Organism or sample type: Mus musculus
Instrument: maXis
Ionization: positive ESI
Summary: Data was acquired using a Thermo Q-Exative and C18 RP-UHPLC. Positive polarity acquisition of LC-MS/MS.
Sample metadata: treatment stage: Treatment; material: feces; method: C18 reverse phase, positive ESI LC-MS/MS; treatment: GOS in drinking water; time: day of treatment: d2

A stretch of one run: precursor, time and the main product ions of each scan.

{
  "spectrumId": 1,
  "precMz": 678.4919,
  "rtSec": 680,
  "mz_array": [221.146, 331.203, 359.229, 360.225, 402.287, 437.297, 441.305, 470.328, 533.879, 547.403, 569.411, 627.466, 675.149, 678.488],
  "intensity_array": [10, 10, 15, 12, 15, 11, 11, 14, 11, 20, 11, 10, 12, 100]
}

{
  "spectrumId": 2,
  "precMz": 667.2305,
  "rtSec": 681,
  "mz_array": [226.962, 381.925, 424.806, 429.195, 460.328, 477.332, 488.848, 519.359, 548.378, 582.910, 638.454, 652.708, 662.057, 667.231],
  "intensity_array": [10, 9, 10, 11, 9, 9, 10, 14, 9, 9, 9, 9, 10, 100]
}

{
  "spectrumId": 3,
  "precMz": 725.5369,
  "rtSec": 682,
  "mz_array": [186.132, 233.187, 389.274, 409.793, 496.851, 706.185, 706.523, 706.861, 707.190, 711.504, 721.870, 722.210, 722.269, 725.537],
  "intensity_array": [8, 6, 11, 8, 7, 38, 37, 23, 9, 7, 8, 7, 8, 100]
}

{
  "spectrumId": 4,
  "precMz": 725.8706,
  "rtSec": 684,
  "mz_array": [380.266, 380.771, 438.304, 438.813, 447.316, 467.332, 525.880, 563.407, 706.183, 706.522, 706.861, 707.182, 722.770, 725.870],
  "intensity_array": [3, 4, 4, 4, 4, 4, 3, 4, 9, 7, 12, 4, 4, 100]
}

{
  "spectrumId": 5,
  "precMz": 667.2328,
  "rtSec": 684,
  "mz_array": [305.172, 367.913, 377.925, 415.289, 416.947, 424.294, 425.284, 483.333, 547.400, 639.431, 649.147, 664.503, 665.456, 667.230],
  "intensity_array": [8, 6, 6, 6, 6, 8, 6, 6, 8, 6, 6, 6, 9, 100]
}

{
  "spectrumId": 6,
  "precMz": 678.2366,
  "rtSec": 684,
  "mz_array": [97.072, 115.080, 360.239, 404.762, 411.267, 417.451, 438.823, 460.319, 483.351, 504.357, 643.461, 674.513, 676.500, 678.236],
  "intensity_array": [15, 20, 11, 17, 21, 13, 20, 20, 14, 13, 12, 15, 13, 100]
}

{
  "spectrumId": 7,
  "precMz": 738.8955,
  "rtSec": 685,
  "mz_array": [371.264, 375.262, 380.267, 402.787, 431.306, 438.310, 438.813, 460.327, 467.338, 554.400, 607.436, 665.479, 679.511, 737.039],
  "intensity_array": [34, 39, 74, 33, 53, 48, 45, 46, 50, 31, 38, 49, 39, 100]
}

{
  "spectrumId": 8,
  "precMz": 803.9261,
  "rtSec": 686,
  "mz_array": [281.214, 381.261, 438.703, 438.811, 447.321, 533.377, 562.405, 706.197, 740.556, 754.895, 755.223, 755.567, 755.904, 803.926],
  "intensity_array": [5, 5, 5, 9, 7, 6, 5, 5, 8, 5, 19, 10, 9, 100]
}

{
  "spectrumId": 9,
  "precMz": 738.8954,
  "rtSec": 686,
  "mz_array": [351.239, 373.252, 402.280, 409.292, 438.309, 447.322, 460.332, 489.350, 518.871, 525.377, 547.885, 665.484, 736.526, 737.029],
  "intensity_array": [76, 50, 53, 57, 100, 62, 53, 79, 50, 60, 49, 48, 47, 56]
}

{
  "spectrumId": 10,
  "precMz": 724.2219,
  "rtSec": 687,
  "mz_array": [233.189, 273.206, 351.747, 371.257, 380.265, 389.273, 409.288, 438.312, 467.339, 467.840, 525.379, 679.498, 721.195, 721.534],
  "intensity_array": [73, 57, 70, 64, 49, 72, 93, 100, 84, 52, 64, 50, 51, 69]
}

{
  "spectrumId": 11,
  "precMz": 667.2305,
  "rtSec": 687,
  "mz_array": [163.005, 371.254, 372.266, 409.281, 409.794, 441.305, 511.364, 547.426, 554.382, 554.399, 577.394, 625.421, 664.509, 667.233],
  "intensity_array": [12, 13, 14, 14, 16, 14, 15, 12, 13, 11, 15, 14, 12, 100]
}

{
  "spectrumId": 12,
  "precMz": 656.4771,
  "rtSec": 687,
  "mz_array": [99.086, 157.114, 179.135, 315.206, 353.241, 353.906, 403.101, 403.267, 415.950, 489.842, 526.389, 533.891, 640.847, 656.474],
  "intensity_array": [16, 13, 13, 22, 12, 15, 14, 13, 13, 13, 13, 14, 13, 100]
}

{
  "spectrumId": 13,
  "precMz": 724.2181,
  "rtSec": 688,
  "mz_array": [186.134, 380.766, 389.273, 409.287, 438.316, 438.813, 447.316, 467.333, 496.353, 505.362, 525.382, 554.404, 563.406, 583.423],
  "intensity_array": [46, 38, 58, 39, 69, 39, 100, 46, 96, 59, 36, 63, 40, 47]
}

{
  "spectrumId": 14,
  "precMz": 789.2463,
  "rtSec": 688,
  "mz_array": [117.098, 388.779, 417.273, 446.311, 554.386, 725.518, 725.862, 740.208, 740.547, 740.884, 741.221, 741.554, 786.575, 789.247],
  "intensity_array": [5, 5, 6, 5, 5, 6, 5, 8, 14, 9, 15, 8, 6, 100]
}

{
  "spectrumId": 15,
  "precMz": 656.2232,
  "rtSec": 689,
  "mz_array": [177.129, 313.217, 349.897, 366.245, 406.035, 409.282, 525.369, 547.392, 549.389, 565.403, 575.970, 592.917, 644.939, 656.224],
  "intensity_array": [10, 9, 10, 9, 10, 9, 12, 13, 14, 10, 13, 11, 11, 100]
}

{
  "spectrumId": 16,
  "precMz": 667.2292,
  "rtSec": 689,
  "mz_array": [117.099, 158.981, 166.096, 185.036, 186.133, 221.019, 316.702, 389.251, 429.214, 474.978, 554.901, 662.270, 663.257, 667.227],
  "intensity_array": [9, 17, 8, 8, 8, 9, 8, 9, 9, 9, 8, 9, 8, 100]
}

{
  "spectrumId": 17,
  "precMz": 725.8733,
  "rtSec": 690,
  "mz_array": [380.266, 389.274, 409.292, 409.790, 438.312, 447.319, 467.335, 496.357, 505.364, 525.385, 554.402, 621.456, 679.499, 725.874],
  "intensity_array": [2, 2, 3, 2, 3, 2, 2, 2, 2, 1, 2, 2, 1, 100]
}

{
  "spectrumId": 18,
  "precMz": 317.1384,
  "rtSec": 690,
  "mz_array": [126.979, 135.936, 141.073, 146.112, 149.136, 161.004, 163.008, 209.125, 245.168, 256.276, 271.125, 279.164, 315.210, 317.141],
  "intensity_array": [16, 13, 18, 18, 18, 19, 14, 17, 13, 19, 21, 18, 27, 100]
}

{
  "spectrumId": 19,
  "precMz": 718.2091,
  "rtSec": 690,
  "mz_array": [157.110, 186.132, 380.267, 389.277, 409.290, 409.790, 438.314, 447.319, 467.337, 467.837, 496.361, 496.859, 525.382, 670.492],
  "intensity_array": [60, 53, 53, 67, 73, 63, 60, 41, 48, 100, 54, 38, 63, 54]
}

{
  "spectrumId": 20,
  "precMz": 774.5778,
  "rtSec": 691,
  "mz_array": [117.097, 366.261, 380.276, 425.297, 496.857, 706.531, 725.545, 725.881, 726.204, 726.548, 726.889, 755.241, 773.044, 774.576],
  "intensity_array": [6, 7, 5, 5, 4, 5, 27, 33, 39, 10, 9, 5, 5, 100]
}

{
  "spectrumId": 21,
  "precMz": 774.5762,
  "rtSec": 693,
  "mz_array": [361.245, 438.316, 496.370, 511.362, 569.407, 656.480, 679.501, 725.543, 725.878, 726.093, 726.214, 726.550, 726.880, 774.578],
  "intensity_array": [4, 3, 5, 5, 3, 3, 3, 21, 34, 3, 24, 9, 9, 100]
}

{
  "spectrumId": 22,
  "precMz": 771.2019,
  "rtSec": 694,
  "mz_array": [366.249, 424.297, 438.814, 453.324, 482.343, 511.366, 535.378, 612.449, 725.542, 725.875, 726.211, 726.543, 726.875, 767.582],
  "intensity_array": [7, 8, 9, 9, 13, 11, 7, 8, 57, 100, 69, 30, 18, 8]
}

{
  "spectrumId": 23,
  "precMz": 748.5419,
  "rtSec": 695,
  "mz_array": [259.906, 411.219, 612.944, 689.256, 695.770, 725.544, 725.877, 726.213, 726.540, 726.749, 727.211, 745.222, 745.552, 745.888],
  "intensity_array": [10, 9, 11, 8, 8, 100, 89, 65, 40, 8, 17, 18, 14, 19]
}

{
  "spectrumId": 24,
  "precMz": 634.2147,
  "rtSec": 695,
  "mz_array": [115.083, 177.034, 359.249, 361.243, 415.288, 446.308, 490.340, 491.338, 497.354, 526.379, 556.364, 577.909, 593.428, 634.212],
  "intensity_array": [14, 14, 16, 19, 16, 19, 14, 15, 18, 16, 13, 18, 14, 100]
}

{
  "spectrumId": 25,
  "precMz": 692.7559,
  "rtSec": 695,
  "mz_array": [373.247, 410.284, 422.282, 447.300, 476.552, 541.881, 569.415, 570.426, 656.293, 656.484, 666.965, 672.006, 689.011, 692.760],
  "intensity_array": [13, 18, 17, 13, 13, 12, 13, 18, 13, 13, 12, 12, 13, 100]
}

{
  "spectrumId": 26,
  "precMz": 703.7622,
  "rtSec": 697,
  "mz_array": [158.976, 263.201, 329.255, 375.261, 419.284, 505.337, 533.899, 612.436, 655.406, 670.517, 699.092, 701.510, 701.633, 703.762],
  "intensity_array": [26, 19, 20, 24, 19, 18, 20, 19, 20, 20, 21, 19, 20, 100]
}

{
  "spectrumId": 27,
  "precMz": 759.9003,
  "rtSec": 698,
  "mz_array": [351.245, 375.254, 433.302, 438.315, 460.334, 489.358, 491.355, 496.360, 665.461, 740.038, 740.205, 740.544, 740.879, 759.899],
  "intensity_array": [5, 7, 4, 4, 5, 4, 4, 7, 4, 5, 8, 5, 4, 100]
}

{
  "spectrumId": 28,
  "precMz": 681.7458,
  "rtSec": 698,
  "mz_array": [146.923, 205.155, 215.172, 343.250, 367.916, 422.281, 439.263, 454.319, 504.673, 512.878, 515.100, 641.057, 673.991, 681.744],
  "intensity_array": [11, 12, 12, 14, 11, 12, 13, 13, 11, 13, 12, 12, 13, 100]
}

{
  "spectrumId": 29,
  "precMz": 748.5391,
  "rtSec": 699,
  "mz_array": [175.141, 221.018, 706.877, 707.183, 725.543, 725.878, 726.210, 726.539, 726.885, 744.891, 745.222, 745.558, 745.889, 746.235],
  "intensity_array": [7, 5, 6, 7, 38, 100, 50, 14, 8, 18, 23, 25, 12, 16]
}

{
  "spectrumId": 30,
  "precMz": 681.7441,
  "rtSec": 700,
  "mz_array": [261.169, 288.202, 345.233, 395.278, 453.326, 496.355, 556.395, 584.918, 593.413, 635.948, 662.786, 679.741, 679.845, 681.746],
  "intensity_array": [9, 9, 9, 9, 9, 10, 9, 9, 14, 10, 11, 9, 9, 100]
}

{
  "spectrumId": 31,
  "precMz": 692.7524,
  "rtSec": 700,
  "mz_array": [99.087, 396.270, 397.276, 431.952, 495.841, 533.379, 534.868, 546.777, 593.922, 607.923, 661.982, 665.485, 690.011, 692.753],
  "intensity_array": [16, 16, 13, 13, 14, 13, 13, 13, 13, 13, 13, 13, 15, 100]
}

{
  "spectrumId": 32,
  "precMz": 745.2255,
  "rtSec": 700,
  "mz_array": [117.096, 157.117, 175.141, 380.270, 409.297, 438.316, 438.817, 725.540, 725.873, 726.210, 726.537, 740.151, 741.231, 745.221],
  "intensity_array": [6, 5, 7, 10, 8, 6, 13, 13, 19, 16, 7, 6, 8, 100]
}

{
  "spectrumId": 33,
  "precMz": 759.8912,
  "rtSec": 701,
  "mz_array": [179.125, 186.131, 244.185, 431.298, 431.802, 460.822, 487.358, 496.353, 497.370, 505.348, 518.367, 547.407, 583.406, 759.891],
  "intensity_array": [3, 3, 3, 2, 2, 3, 2, 4, 3, 2, 2, 4, 3, 100]
}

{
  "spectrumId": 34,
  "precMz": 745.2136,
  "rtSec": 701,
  "mz_array": [79.072, 175.143, 380.270, 380.775, 409.290, 447.316, 554.402, 583.412, 679.490, 725.529, 725.868, 726.212, 726.533, 745.215],
  "intensity_array": [5, 5, 4, 6, 9, 7, 4, 5, 6, 18, 24, 6, 6, 100]
}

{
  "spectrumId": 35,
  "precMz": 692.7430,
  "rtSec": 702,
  "mz_array": [221.011, 255.073, 374.249, 380.758, 389.288, 439.299, 445.739, 489.860, 547.882, 548.392, 659.991, 661.254, 679.494, 692.749],
  "intensity_array": [30, 17, 19, 17, 21, 17, 23, 16, 19, 19, 18, 20, 17, 100]
}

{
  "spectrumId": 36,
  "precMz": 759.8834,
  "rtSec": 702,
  "mz_array": [208.148, 313.704, 350.233, 373.252, 389.266, 402.276, 433.294, 467.327, 489.339, 496.348, 518.360, 554.383, 738.538, 759.884],
  "intensity_array": [2, 2, 2, 3, 3, 2, 2, 3, 3, 3, 2, 3, 2, 100]
}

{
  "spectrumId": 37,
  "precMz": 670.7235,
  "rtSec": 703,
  "mz_array": [163.004, 175.016, 309.213, 409.795, 412.269, 439.803, 454.300, 468.812, 549.384, 583.424, 591.905, 667.435, 668.431, 670.724],
  "intensity_array": [9, 8, 9, 8, 8, 7, 12, 8, 11, 8, 8, 8, 11, 100]
}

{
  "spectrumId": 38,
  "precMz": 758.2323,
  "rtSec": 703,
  "mz_array": [373.257, 409.284, 438.295, 438.792, 447.318, 467.324, 467.824, 496.344, 518.365, 525.866, 621.431, 755.497, 755.548, 755.878],
  "intensity_array": [80, 100, 53, 61, 59, 70, 51, 65, 51, 55, 54, 55, 51, 49]
}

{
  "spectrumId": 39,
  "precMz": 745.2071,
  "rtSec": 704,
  "mz_array": [380.259, 409.786, 438.302, 447.310, 467.326, 496.347, 505.353, 525.370, 554.391, 583.411, 679.485, 725.515, 725.854, 745.207],
  "intensity_array": [3, 2, 2, 3, 2, 2, 2, 2, 3, 2, 4, 3, 5, 100]
}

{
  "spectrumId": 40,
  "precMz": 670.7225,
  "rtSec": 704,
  "mz_array": [301.188, 373.249, 417.281, 431.298, 453.819, 476.822, 498.357, 537.719, 541.372, 570.411, 634.437, 667.422, 668.424, 670.723],
  "intensity_array": [8, 10, 10, 11, 10, 10, 8, 8, 8, 8, 11, 35, 12, 100]
}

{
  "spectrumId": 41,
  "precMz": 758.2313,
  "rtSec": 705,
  "mz_array": [228.826, 402.271, 402.772, 409.282, 431.297, 431.795, 438.306, 459.302, 460.820, 489.328, 547.885, 576.409, 607.428, 723.518],
  "intensity_array": [71, 72, 58, 68, 89, 58, 94, 86, 62, 98, 58, 63, 100, 85]
}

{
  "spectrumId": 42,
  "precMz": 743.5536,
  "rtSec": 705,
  "mz_array": [351.238, 380.261, 380.759, 437.297, 438.303, 438.803, 447.308, 467.326, 496.350, 603.434, 621.443, 737.541, 740.270, 740.523],
  "intensity_array": [53, 48, 60, 48, 100, 68, 71, 58, 85, 54, 68, 59, 67, 60]
}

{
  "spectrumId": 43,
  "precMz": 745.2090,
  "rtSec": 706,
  "mz_array": [157.128, 389.267, 409.286, 409.782, 438.305, 447.308, 467.335, 496.349, 496.850, 525.875, 554.400, 583.912, 679.490, 745.210],
  "intensity_array": [2, 5, 3, 3, 5, 3, 2, 3, 3, 2, 3, 2, 3, 100]
}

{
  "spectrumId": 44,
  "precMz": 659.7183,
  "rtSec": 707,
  "mz_array": [95.017, 108.093, 143.097, 144.079, 148.989, 221.011, 272.852, 320.092, 410.782, 497.343, 511.361, 569.416, 642.451, 659.717],
  "intensity_array": [15, 13, 13, 14, 14, 18, 14, 13, 24, 23, 13, 14, 16, 100]
}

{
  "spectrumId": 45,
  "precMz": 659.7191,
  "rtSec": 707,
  "mz_array": [117.097, 221.013, 323.210, 352.968, 410.281, 439.306, 467.835, 487.836, 511.853, 637.558, 638.718, 642.971, 649.462, 659.721],
  "intensity_array": [10, 21, 10, 11, 16, 12, 10, 10, 14, 12, 12, 12, 14, 100]
}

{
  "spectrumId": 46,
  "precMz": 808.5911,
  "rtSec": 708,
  "mz_array": [89.066, 380.787, 409.278, 417.276, 467.357, 554.358, 667.148, 717.242, 759.889, 760.232, 760.542, 760.880, 795.612, 808.591],
  "intensity_array": [7, 7, 5, 8, 5, 6, 6, 6, 16, 12, 9, 6, 7, 100]
}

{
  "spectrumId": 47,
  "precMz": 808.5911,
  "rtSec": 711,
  "mz_array": [194.127, 230.162, 272.173, 388.265, 446.807, 677.210, 745.227, 759.559, 759.888, 760.084, 760.220, 788.042, 798.142, 808.590],
  "intensity_array": [9, 7, 7, 7, 7, 7, 8, 15, 9, 8, 12, 8, 9, 100]
}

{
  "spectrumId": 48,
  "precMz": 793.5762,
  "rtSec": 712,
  "mz_array": [117.097, 175.145, 371.267, 380.269, 431.301, 540.390, 744.874, 745.087, 745.213, 745.545, 745.879, 746.201, 746.535, 793.578],
  "intensity_array": [16, 14, 12, 12, 13, 12, 50, 12, 82, 49, 45, 20, 13, 100]
}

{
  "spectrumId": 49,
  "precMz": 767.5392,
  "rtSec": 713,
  "mz_array": [90.982, 102.096, 162.999, 296.153, 718.510, 726.188, 744.646, 744.878, 745.215, 745.412, 745.552, 745.875, 746.212, 764.559],
  "intensity_array": [19, 10, 10, 8, 8, 10, 9, 48, 100, 9, 42, 20, 21, 11]
}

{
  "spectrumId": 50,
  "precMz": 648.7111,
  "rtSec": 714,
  "mz_array": [175.006, 389.251, 411.932, 417.271, 419.276, 438.310, 443.160, 525.849, 551.384, 574.943, 582.216, 629.047, 645.245, 648.710],
  "intensity_array": [16, 14, 15, 15, 15, 32, 17, 16, 23, 14, 14, 17, 16, 100]
}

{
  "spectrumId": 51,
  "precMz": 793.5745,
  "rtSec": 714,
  "mz_array": [243.179, 395.784, 483.339, 540.364, 673.467, 737.525, 744.875, 745.210, 745.303, 745.549, 745.878, 746.219, 790.905, 793.574],
  "intensity_array": [7, 6, 7, 7, 6, 6, 31, 59, 10, 39, 25, 11, 7, 100]
}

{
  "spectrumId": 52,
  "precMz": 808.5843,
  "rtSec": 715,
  "mz_array": [253.185, 284.822, 299.989, 445.305, 460.382, 504.364, 525.890, 563.390, 708.048, 744.880, 745.202, 764.881, 803.382, 808.584],
  "intensity_array": [18, 16, 17, 16, 17, 22, 22, 16, 18, 35, 17, 17, 17, 100]
}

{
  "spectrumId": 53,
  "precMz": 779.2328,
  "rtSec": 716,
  "mz_array": [99.087, 186.131, 226.081, 313.212, 371.249, 373.250, 438.303, 461.320, 605.918, 612.456, 718.011, 725.853, 760.223, 779.235],
  "intensity_array": [10, 9, 10, 16, 9, 20, 12, 9, 12, 11, 9, 9, 13, 100]
}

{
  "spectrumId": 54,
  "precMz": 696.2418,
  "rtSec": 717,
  "mz_array": [123.050, 158.970, 165.060, 221.010, 335.726, 352.220, 387.914, 504.359, 536.938, 540.402, 599.398, 659.705, 659.971, 696.248],
  "intensity_array": [13, 17, 13, 27, 13, 14, 13, 15, 14, 17, 13, 13, 13, 100]
}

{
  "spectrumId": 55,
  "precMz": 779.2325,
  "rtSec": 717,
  "mz_array": [90.984, 186.133, 232.138, 248.177, 339.293, 373.261, 402.760, 495.359, 604.934, 692.994, 775.305, 776.817, 777.539, 779.232],
  "intensity_array": [9, 7, 7, 9, 7, 9, 8, 8, 7, 10, 8, 7, 7, 100]
}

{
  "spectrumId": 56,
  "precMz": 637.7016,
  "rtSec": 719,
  "mz_array": [163.011, 235.106, 259.067, 371.918, 420.272, 439.799, 441.206, 496.362, 511.364, 511.859, 540.402, 589.181, 628.457, 637.704],
  "intensity_array": [15, 16, 15, 19, 16, 17, 17, 18, 20, 25, 16, 16, 19, 100]
}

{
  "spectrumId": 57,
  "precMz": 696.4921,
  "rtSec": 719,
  "mz_array": [290.191, 293.022, 396.246, 397.256, 409.284, 446.332, 461.819, 470.303, 511.360, 519.865, 653.442, 659.485, 693.487, 696.490],
  "intensity_array": [20, 20, 24, 22, 22, 21, 20, 20, 27, 21, 20, 22, 21, 100]
}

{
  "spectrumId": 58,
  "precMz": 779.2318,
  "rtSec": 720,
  "mz_array": [115.081, 373.248, 380.258, 380.759, 410.295, 431.296, 433.294, 437.222, 496.856, 505.346, 583.402, 766.284, 774.606, 779.233],
  "intensity_array": [5, 7, 8, 5, 6, 7, 6, 5, 5, 5, 7, 7, 5, 100]
}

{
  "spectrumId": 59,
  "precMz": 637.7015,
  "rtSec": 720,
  "mz_array": [117.100, 364.939, 373.241, 410.269, 467.342, 497.342, 517.347, 518.361, 613.432, 618.662, 623.436, 626.260, 634.443, 637.703],
  "intensity_array": [30, 14, 14, 22, 13, 13, 14, 13, 15, 17, 14, 13, 18, 100]
}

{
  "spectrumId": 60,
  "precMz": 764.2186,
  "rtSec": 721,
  "mz_array": [186.137, 380.263, 380.765, 390.274, 447.308, 525.259, 555.906, 704.944, 737.524, 744.871, 745.208, 745.550, 746.237, 764.218],
  "intensity_array": [10, 6, 8, 7, 7, 7, 7, 6, 9, 23, 15, 8, 7, 100]
}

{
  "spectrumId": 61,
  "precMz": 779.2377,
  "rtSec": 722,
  "mz_array": [186.133, 206.144, 223.827, 373.251, 380.265, 402.270, 402.780, 430.303, 433.292, 438.807, 439.803, 525.373, 737.538, 779.235],
  "intensity_array": [4, 5, 6, 6, 6, 4, 6, 6, 5, 7, 4, 4, 5, 100]
}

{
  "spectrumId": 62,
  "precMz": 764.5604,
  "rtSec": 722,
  "mz_array": [186.132, 342.237, 380.260, 438.317, 467.321, 497.350, 505.344, 525.376, 525.878, 729.261, 744.869, 745.226, 745.551, 764.560],
  "intensity_array": [7, 5, 5, 6, 7, 6, 5, 6, 8, 7, 7, 9, 6, 100]
}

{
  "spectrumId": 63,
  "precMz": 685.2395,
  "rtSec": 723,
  "mz_array": [90.984, 352.233, 387.935, 392.262, 412.277, 417.248, 422.287, 459.321, 468.670, 569.403, 591.412, 645.505, 681.482, 685.241],
  "intensity_array": [28, 18, 15, 15, 15, 19, 13, 23, 13, 18, 15, 13, 13, 100]
}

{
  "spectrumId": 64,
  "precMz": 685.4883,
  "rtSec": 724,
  "mz_array": [281.007, 359.252, 361.244, 377.250, 383.238, 387.257, 445.305, 454.803, 479.991, 511.355, 648.978, 673.030, 682.984, 685.491],
  "intensity_array": [15, 14, 11, 10, 10, 20, 16, 12, 12, 12, 11, 10, 10, 100]
}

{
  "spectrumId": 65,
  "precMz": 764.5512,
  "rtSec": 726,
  "mz_array": [409.276, 438.300, 447.305, 467.821, 496.347, 525.363, 525.873, 554.379, 554.391, 554.883, 612.439, 680.486, 737.518, 764.550],
  "intensity_array": [3, 3, 4, 3, 3, 7, 6, 4, 3, 3, 2, 3, 3, 100]
}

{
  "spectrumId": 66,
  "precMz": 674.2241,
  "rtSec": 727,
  "mz_array": [116.086, 173.100, 367.917, 409.784, 424.287, 484.683, 525.862, 533.360, 548.888, 561.404, 591.411, 642.943, 671.473, 674.218],
  "intensity_array": [15, 17, 13, 13, 22, 14, 14, 21, 14, 14, 14, 14, 15, 100]
}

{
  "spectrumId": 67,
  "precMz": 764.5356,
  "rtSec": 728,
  "mz_array": [277.017, 380.252, 409.269, 438.291, 447.303, 466.307, 467.820, 496.337, 496.852, 563.376, 583.401, 679.472, 738.521, 764.536],
  "intensity_array": [3, 6, 5, 4, 4, 4, 4, 3, 3, 3, 3, 3, 3, 100]
}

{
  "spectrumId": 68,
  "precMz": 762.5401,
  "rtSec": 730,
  "mz_array": [186.123, 380.245, 389.245, 409.263, 438.289, 438.791, 447.295, 467.302, 496.327, 525.353, 525.852, 554.365, 603.416, 621.410],
  "intensity_array": [48, 49, 53, 100, 97, 62, 54, 55, 78, 69, 54, 78, 45, 66]
}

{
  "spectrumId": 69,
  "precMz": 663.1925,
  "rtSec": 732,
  "mz_array": [115.072, 213.015, 329.233, 380.252, 395.747, 401.913, 460.306, 475.301, 490.315, 504.847, 540.350, 642.402, 661.443, 663.197],
  "intensity_array": [25, 15, 17, 21, 16, 15, 21, 16, 26, 16, 16, 18, 22, 100]
}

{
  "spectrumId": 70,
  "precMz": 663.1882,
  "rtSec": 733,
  "mz_array": [323.043, 325.208, 359.215, 372.220, 395.153, 407.325, 409.929, 429.275, 519.827, 539.407, 562.862, 591.380, 605.884, 663.194],
  "intensity_array": [19, 12, 11, 11, 11, 13, 13, 12, 12, 11, 20, 12, 11, 100]
}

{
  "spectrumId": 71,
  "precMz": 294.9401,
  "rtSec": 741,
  "mz_array": [115.964, 117.960, 119.084, 119.954, 126.133, 133.976, 154.976, 157.985, 158.968, 174.006, 229.963, 248.982, 249.965, 269.117],
  "intensity_array": [99, 100, 9, 15, 11, 31, 10, 10, 15, 10, 15, 10, 10, 10]
}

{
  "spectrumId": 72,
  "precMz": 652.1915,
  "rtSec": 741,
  "mz_array": [186.124, 216.974, 315.166, 372.236, 380.251, 402.257, 436.945, 475.300, 503.844, 511.832, 517.175, 556.368, 642.828, 652.193],
  "intensity_array": [19, 18, 21, 22, 20, 22, 19, 18, 19, 19, 18, 20, 29, 100]
}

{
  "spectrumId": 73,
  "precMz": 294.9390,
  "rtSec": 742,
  "mz_array": [107.049, 115.963, 117.959, 126.967, 128.963, 133.976, 158.968, 172.095, 211.147, 211.942, 226.950, 229.956, 237.109, 293.245],
  "intensity_array": [12, 100, 50, 12, 17, 11, 13, 12, 12, 16, 12, 17, 11, 11]
}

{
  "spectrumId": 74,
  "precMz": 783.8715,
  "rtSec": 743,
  "mz_array": [158.966, 175.130, 186.123, 263.868, 332.242, 389.249, 438.287, 554.870, 585.322, 747.990, 764.463, 764.512, 765.203, 783.872],
  "intensity_array": [15, 13, 14, 15, 14, 14, 23, 14, 16, 15, 14, 28, 27, 100]
}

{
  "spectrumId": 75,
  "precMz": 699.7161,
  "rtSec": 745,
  "mz_array": [158.965, 226.949, 310.197, 343.867, 354.888, 389.005, 403.240, 416.979, 475.830, 590.386, 599.396, 648.207, 697.469, 699.712],
  "intensity_array": [14, 23, 13, 14, 13, 13, 15, 14, 15, 16, 16, 17, 14, 100]
}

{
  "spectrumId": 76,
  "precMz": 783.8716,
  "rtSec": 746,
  "mz_array": [117.091, 429.294, 438.292, 467.310, 467.340, 496.844, 585.395, 692.761, 698.507, 764.199, 764.555, 780.023, 781.140, 783.871],
  "intensity_array": [7, 9, 9, 10, 9, 13, 8, 8, 8, 14, 9, 9, 9, 100]
}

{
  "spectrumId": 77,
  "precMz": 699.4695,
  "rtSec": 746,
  "mz_array": [157.119, 158.965, 366.731, 384.113, 416.681, 421.238, 451.292, 483.311, 498.333, 518.336, 583.391, 584.376, 612.920, 657.418],
  "intensity_array": [37, 100, 38, 35, 37, 38, 41, 36, 35, 35, 59, 35, 38, 42]
}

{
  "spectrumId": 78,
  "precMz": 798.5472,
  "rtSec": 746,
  "mz_array": [150.097, 158.968, 179.125, 315.179, 331.207, 351.218, 437.721, 489.328, 518.341, 634.414, 758.252, 759.501, 779.857, 798.547],
  "intensity_array": [7, 7, 7, 7, 7, 6, 8, 10, 12, 7, 6, 7, 7, 100]
}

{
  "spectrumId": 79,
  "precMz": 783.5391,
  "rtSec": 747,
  "mz_array": [157.129, 175.130, 186.123, 344.219, 373.239, 438.289, 496.324, 553.372, 554.366, 563.389, 621.417, 764.528, 777.664, 783.540],
  "intensity_array": [8, 11, 9, 8, 12, 12, 7, 9, 8, 8, 10, 8, 8, 100]
}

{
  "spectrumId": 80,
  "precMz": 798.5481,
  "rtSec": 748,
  "mz_array": [117.090, 291.237, 313.201, 373.232, 373.739, 453.957, 488.315, 489.326, 519.342, 525.339, 605.918, 728.503, 757.514, 798.550],
  "intensity_array": [13, 15, 12, 23, 14, 14, 15, 14, 13, 13, 19, 13, 19, 100]
}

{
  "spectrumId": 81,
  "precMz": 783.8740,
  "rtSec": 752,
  "mz_array": [117.090, 255.060, 409.266, 438.284, 467.307, 496.320, 496.836, 505.326, 525.354, 525.861, 583.393, 603.400, 780.316, 783.875],
  "intensity_array": [4, 3, 3, 4, 5, 4, 3, 3, 4, 4, 3, 3, 3, 100]
}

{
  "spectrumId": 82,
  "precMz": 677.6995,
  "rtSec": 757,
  "mz_array": [90.968, 148.988, 163.977, 389.222, 490.311, 525.348, 527.334, 562.175, 609.384, 613.408, 615.347, 625.234, 640.914, 677.704],
  "intensity_array": [12, 14, 12, 12, 14, 20, 12, 17, 16, 12, 13, 13, 14, 100]
}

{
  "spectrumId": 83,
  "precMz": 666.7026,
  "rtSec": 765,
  "mz_array": [158.963, 196.955, 329.015, 380.247, 422.792, 438.280, 453.793, 468.318, 475.801, 494.773, 508.563, 555.865, 613.401, 666.704],
  "intensity_array": [33, 26, 25, 26, 27, 28, 26, 28, 28, 26, 27, 26, 25, 100]
}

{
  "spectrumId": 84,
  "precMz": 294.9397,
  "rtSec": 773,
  "mz_array": [91.915, 98.964, 115.963, 116.968, 117.960, 120.971, 123.122, 133.975, 135.973, 140.141, 158.964, 220.126, 229.956, 249.963],
  "intensity_array": [11, 9, 100, 17, 78, 9, 8, 16, 10, 9, 12, 9, 18, 14]
}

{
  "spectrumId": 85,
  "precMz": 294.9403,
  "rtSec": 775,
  "mz_array": [90.976, 115.966, 116.970, 117.961, 118.958, 119.957, 128.968, 133.974, 149.959, 158.965, 159.971, 218.032, 223.137, 228.061],
  "intensity_array": [12, 100, 12, 88, 11, 24, 11, 16, 13, 17, 11, 11, 11, 11]
}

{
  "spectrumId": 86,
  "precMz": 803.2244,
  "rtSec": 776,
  "mz_array": [158.963, 221.003, 273.180, 410.268, 447.306, 467.802, 496.327, 496.836, 525.351, 554.925, 641.438, 697.486, 773.312, 803.222],
  "intensity_array": [13, 10, 11, 9, 9, 10, 15, 17, 16, 11, 13, 10, 10, 100]
}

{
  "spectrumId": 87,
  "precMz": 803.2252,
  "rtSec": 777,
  "mz_array": [90.974, 141.174, 158.961, 177.114, 255.067, 267.170, 301.059, 525.849, 554.369, 583.387, 583.916, 670.981, 762.513, 803.224],
  "intensity_array": [10, 12, 10, 12, 10, 10, 11, 11, 13, 11, 11, 10, 11, 100]
}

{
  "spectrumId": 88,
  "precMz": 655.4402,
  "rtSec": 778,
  "mz_array": [148.986, 172.115, 437.268, 475.303, 517.341, 518.350, 534.353, 591.433, 591.529, 598.901, 643.290, 649.410, 653.384, 655.440],
  "intensity_array": [42, 37, 34, 38, 39, 37, 40, 38, 34, 40, 38, 35, 51, 100]
}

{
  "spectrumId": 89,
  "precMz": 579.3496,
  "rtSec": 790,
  "mz_array": [110.038, 132.989, 150.997, 158.963, 162.999, 245.054, 254.054, 267.056, 327.228, 329.227, 368.133, 373.236, 534.311, 579.348],
  "intensity_array": [17, 11, 13, 11, 12, 12, 11, 11, 35, 12, 15, 14, 13, 100]
}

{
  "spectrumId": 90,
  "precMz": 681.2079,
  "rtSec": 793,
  "mz_array": [275.177, 321.240, 341.220, 343.234, 344.235, 373.241, 377.190, 438.308, 475.967, 505.365, 554.366, 591.391, 605.404, 681.208],
  "intensity_array": [57, 44, 44, 48, 52, 44, 48, 52, 53, 52, 45, 52, 45, 100]
}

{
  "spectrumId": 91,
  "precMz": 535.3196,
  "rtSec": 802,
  "mz_array": [111.042, 124.087, 162.996, 191.030, 205.087, 230.996, 239.050, 243.897, 272.110, 301.206, 319.165, 367.232, 533.342, 535.319],
  "intensity_array": [10, 12, 29, 11, 12, 11, 15, 10, 11, 25, 11, 14, 11, 100]
}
